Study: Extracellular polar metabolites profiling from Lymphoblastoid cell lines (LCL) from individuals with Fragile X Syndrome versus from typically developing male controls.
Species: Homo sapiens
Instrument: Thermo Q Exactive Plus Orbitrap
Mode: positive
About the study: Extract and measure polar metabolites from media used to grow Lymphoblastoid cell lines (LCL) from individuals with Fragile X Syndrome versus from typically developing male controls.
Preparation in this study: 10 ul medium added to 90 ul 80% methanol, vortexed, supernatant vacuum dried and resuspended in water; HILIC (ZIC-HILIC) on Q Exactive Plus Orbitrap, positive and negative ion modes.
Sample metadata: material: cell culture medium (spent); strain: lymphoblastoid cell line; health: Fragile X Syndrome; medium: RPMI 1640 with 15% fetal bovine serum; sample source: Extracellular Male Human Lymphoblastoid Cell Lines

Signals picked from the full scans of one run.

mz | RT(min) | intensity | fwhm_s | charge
466.299 | 2.07 | 7.2e4 | 7 | -
256.263 | 2.07 | 5.8e4 | 7 | -
123.117 | 2.07 | 5.0e4 | 15 | -
358.295 | 2.07 | 4.9e4 | 10 | -
384.310 | 2.07 | 4.7e4 | 6 | -
258.242 | 2.09 | 3.3e5 | 9 | 1
703.574 | 2.09 | 3.2e5 | 12 | 1
432.237 | 2.09 | 1.9e5 | 9 | -
228.232 | 2.09 | 1.7e5 | 13 | -
184.073 | 2.09 | 1.4e5 | 20 | -
387.179 | 2.09 | 1.1e5 | 9 | -
701.558 | 2.09 | 1.1e5 | 12 | -
105.070 | 2.09 | 7.4e4 | 16 | -
733.556 | 2.09 | 6.6e4 | 12 | -
453.368 | 2.09 | 5.2e4 | 7 | -
415.210 | 2.09 | 5.2e4 | 7 | -
121.101 | 2.09 | 5.1e4 | 22 | -
135.080 | 2.09 | 4.0e4 | 23 | -
520.508 | 2.12 | 1.8e5 | 13 | 1
107.086 | 2.12 | 4.3e4 | 30 | -
330.263 | 2.12 | 3.9e4 | 14 | -
186.185 | 2.12 | 3.8e4 | 6 | -
183.078 | 2.14 | 2.8e5 | 9 | -
332.279 | 2.14 | 1.7e5 | 10 | -
192.138 | 2.14 | 1.3e5 | 12 | -
300.217 | 2.14 | 1.0e5 | 7 | -
95.086 | 2.14 | 9.5e4 | 30 | -
155.047 | 2.14 | 8.5e4 | 6 | -
193.159 | 2.14 | 7.3e4 | 20 | -
175.148 | 2.14 | 6.7e4 | 7 | -
518.492 | 2.14 | 6.2e4 | 12 | -
140.011 | 2.14 | 6.2e4 | 14 | -
211.169 | 2.14 | 5.7e4 | 6 | -
255.159 | 2.14 | 5.2e4 | 6 | -
195.138 | 2.14 | 5.1e4 | 9 | -
284.206 | 2.17 | 1.6e5 | 9 | -
98.984 | 2.17 | 1.6e5 | 13 | -
174.131 | 2.17 | 1.2e5 | 7 | -
315.133 | 2.17 | 1.0e5 | 7 | -
87.044 | 2.17 | 8.5e4 | 13 | -
109.101 | 2.17 | 8.0e4 | 26 | -
376.305 | 2.17 | 7.6e4 | 7 | -
71.469 | 2.17 | 5.0e4 | 7 | -
438.269 | 2.17 | 4.3e4 | 10 | -
225.196 | 2.17 | 4.2e4 | 6 | -
153.091 | 2.17 | 3.8e4 | 14 | -
240.180 | 2.19 | 3.7e5 | 7 | -
464.282 | 2.19 | 3.1e5 | 10 | 1
309.227 | 2.19 | 1.6e5 | 10 | -
517.330 | 2.19 | 1.5e5 | 7 | -
219.122 | 2.19 | 1.4e5 | 7 | -
500.304 | 2.19 | 1.4e5 | 9 | -
482.293 | 2.19 | 9.6e4 | 10 | -
408.194 | 2.19 | 8.9e4 | 6 | -
393.239 | 2.19 | 8.6e4 | 9 | -
236.149 | 2.19 | 6.4e4 | 7 | -
185.201 | 2.19 | 6.3e4 | 26 | -
273.253 | 2.19 | 6.2e4 | 14 | -
312.201 | 2.19 | 5.9e4 | 10 | -
400.269 | 2.19 | 5.6e4 | 6 | -
97.065 | 2.19 | 5.2e4 | 25 | -
356.264 | 2.19 | 4.9e4 | 10 | -
184.170 | 2.19 | 4.8e4 | 6 | -
85.040 | 2.19 | 4.1e4 | 22 | -
714.261 | 2.22 | 3.7e5 | 10 | 1
291.116 | 2.22 | 3.3e5 | 9 | 1
422.173 | 2.22 | 3.1e5 | 7 | 1
373.061 | 2.22 | 2.8e5 | 7 | -
189.069 | 2.22 | 2.6e5 | 7 | -
379.069 | 2.22 | 1.6e5 | 7 | -
295.176 | 2.22 | 1.5e5 | 7 | -
123.081 | 2.22 | 1.3e5 | 22 | -
208.108 | 2.22 | 1.1e5 | 7 | -
95.040 | 2.22 | 1.0e5 | 7 | -
426.269 | 2.22 | 1.0e5 | 7 | -
101.060 | 2.22 | 9.1e4 | 30 | -
286.310 | 2.22 | 8.2e4 | 9 | -
295.211 | 2.22 | 7.8e4 | 6 | -
250.118 | 2.22 | 6.8e4 | 7 | -
161.040 | 2.22 | 6.8e4 | 6 | -
550.386 | 2.22 | 6.7e4 | 6 | -
214.180 | 2.22 | 6.5e4 | 27 | -
400.305 | 2.22 | 5.8e4 | 10 | -
272.221 | 2.22 | 5.6e4 | 10 | -
451.317 | 2.22 | 5.2e4 | 6 | -
251.185 | 2.24 | 2.2e5 | 9 | -
691.185 | 2.24 | 2.2e5 | 6 | -
510.355 | 2.24 | 1.8e5 | 11 | -
352.132 | 2.24 | 1.7e5 | 6 | -
190.126 | 2.24 | 1.7e5 | 13 | -
161.042 | 2.24 | 1.7e5 | 6 | -
142.032 | 2.24 | 1.7e5 | 7 | -
300.289 | 2.24 | 1.5e5 | 9 | -
342.248 | 2.24 | 1.5e5 | 9 | -
546.353 | 2.24 | 1.5e5 | 10 | 1
325.221 | 2.24 | 1.4e5 | 10 | -
165.102 | 2.24 | 1.1e5 | 11 | -
87.026 | 2.24 | 7.5e4 | 9 | -
115.075 | 2.24 | 5.6e4 | 13 | -
211.180 | 2.24 | 5.3e4 | 25 | -
281.195 | 2.26 | 2.4e5 | 7 | -
352.232 | 2.26 | 1.6e5 | 9 | -
583.254 | 2.26 | 1.4e5 | 9 | -
538.163 | 2.26 | 1.1e5 | 9 | -
480.344 | 2.26 | 9.6e4 | 6 | -
665.206 | 2.26 | 7.1e4 | 11 | -
608.384 | 2.26 | 6.5e4 | 10 | -
81.070 | 2.26 | 6.1e4 | 70 | -
364.232 | 2.26 | 6.0e4 | 6 | -
103.087 | 2.26 | 5.9e4 | 33 | -
288.253 | 2.29 | 3.1e5 | 10 | 1
353.047 | 2.29 | 2.3e5 | 9 | -
518.320 | 2.29 | 1.8e5 | 10 | 1
494.323 | 2.29 | 1.3e5 | 9 | -
216.196 | 2.29 | 1.3e5 | 13 | -
482.323 | 2.29 | 1.1e5 | 10 | -
372.259 | 2.29 | 1.1e5 | 13 | -
242.247 | 2.29 | 4.9e4 | 20 | -
100.039 | 2.29 | 4.9e4 | 14 | -
91.054 | 2.31 | 3.5e5 | 10 | -
77.281 | 2.31 | 2.7e5 | 10 | -
520.332 | 2.31 | 2.2e5 | 9 | -
328.233 | 2.31 | 2.1e5 | 10 | -
311.205 | 2.31 | 2.0e5 | 7 | -
237.169 | 2.31 | 1.8e5 | 9 | -
316.265 | 2.31 | 1.5e5 | 9 | -
482.360 | 2.31 | 1.1e5 | 9 | -
91.052 | 2.31 | 1.1e5 | 9 | -
564.358 | 2.31 | 1.0e5 | 7 | -
371.326 | 2.31 | 9.6e4 | 9 | -
159.092 | 2.31 | 9.6e4 | 29 | -
212.118 | 2.31 | 9.3e4 | 52 | -
257.128 | 2.31 | 7.9e4 | 7 | -
259.246 | 2.31 | 6.3e4 | 7 | -
83.050 | 2.31 | 4.0e4 | 17 | -
476.306 | 2.33 | 3.8e5 | 7 | -
287.080 | 2.33 | 3.3e5 | 7 | -
347.082 | 2.33 | 3.1e5 | 6 | -
177.102 | 2.33 | 2.2e5 | 9 | -
617.246 | 2.33 | 1.9e5 | 6 | -
136.076 | 2.33 | 1.3e5 | 20 | -
231.149 | 2.33 | 1.2e5 | 16 | -
354.184 | 2.33 | 1.2e5 | 6 | -
274.273 | 2.33 | 1.2e5 | 10 | -
306.090 | 2.33 | 1.0e5 | 12 | -
146.117 | 2.33 | 7.4e4 | 59 | -
100.040 | 2.33 | 6.7e4 | 9 | -
213.159 | 2.33 | 5.3e4 | 10 | -
164.107 | 2.33 | 5.0e4 | 52 | -
205.108 | 2.33 | 4.7e4 | 10 | -
353.090 | 2.36 | 2.3e5 | 12 | -
289.248 | 2.36 | 2.0e5 | 7 | -
468.307 | 2.36 | 1.4e5 | 9 | -
198.185 | 2.36 | 1.4e5 | 10 | -
208.169 | 2.36 | 9.9e4 | 6 | -
156.042 | 2.36 | 9.2e4 | 12 | -
113.030 | 2.36 | 8.5e4 | 9 | -
358.243 | 2.36 | 8.4e4 | 7 | -
309.177 | 2.36 | 7.6e4 | 7 | -
136.112 | 2.36 | 5.2e4 | 16 | -
184.169 | 2.36 | 4.7e4 | 22 | -
218.129 | 2.38 | 3.8e5 | 9 | -
495.378 | 2.38 | 3.3e5 | 9 | 1
414.299 | 2.38 | 3.0e5 | 7 | 1
432.310 | 2.38 | 2.9e5 | 7 | 1
333.144 | 2.38 | 2.0e5 | 6 | -
297.190 | 2.38 | 1.7e5 | 7 | -
314.216 | 2.38 | 1.6e5 | 10 | -
450.320 | 2.38 | 1.6e5 | 7 | -
304.248 | 2.38 | 1.5e5 | 9 | -
686.230 | 2.38 | 9.9e4 | 14 | -
585.269 | 2.38 | 6.8e4 | 6 | -
152.107 | 2.38 | 5.4e4 | 39 | -
83.086 | 2.38 | 4.4e4 | 115 | -
147.101 | 2.38 | 4.2e4 | 13 | -
343.295 | 2.41 | 3.9e5 | 7 | 1
318.227 | 2.41 | 1.4e5 | 6 | -
211.144 | 2.41 | 1.0e5 | 9 | -
240.232 | 2.41 | 9.0e4 | 6 | -
348.274 | 2.41 | 8.2e4 | 7 | -
116.053 | 2.41 | 3.7e4 | 12 | -
229.191 | 2.41 | 3.4e4 | 79 | -
327.201 | 2.43 | 2.6e5 | 7 | -
212.164 | 2.43 | 2.4e5 | 9 | -
321.101 | 2.43 | 1.2e5 | 6 | -
230.175 | 2.43 | 1.2e5 | 9 | -
403.425 | 2.43 | 8.9e4 | 17 | -
358.233 | 2.43 | 5.3e4 | 12 | -
330.263 | 2.43 | 4.7e4 | 10 | -
163.075 | 2.46 | 3.6e5 | 7 | -
229.154 | 2.46 | 2.7e5 | 6 | -
220.042 | 2.46 | 1.1e5 | 6 | -
297.101 | 2.46 | 7.8e4 | 6 | -
305.157 | 2.46 | 6.8e4 | 7 | -
261.105 | 2.46 | 6.3e4 | 13 | -
133.079 | 2.46 | 5.5e4 | 86 | -
313.175 | 2.46 | 5.5e4 | 12 | -
197.128 | 2.46 | 3.6e4 | 33 | -
419.228 | 2.48 | 3.9e5 | 7 | 1
284.196 | 2.48 | 3.8e5 | 10 | 1
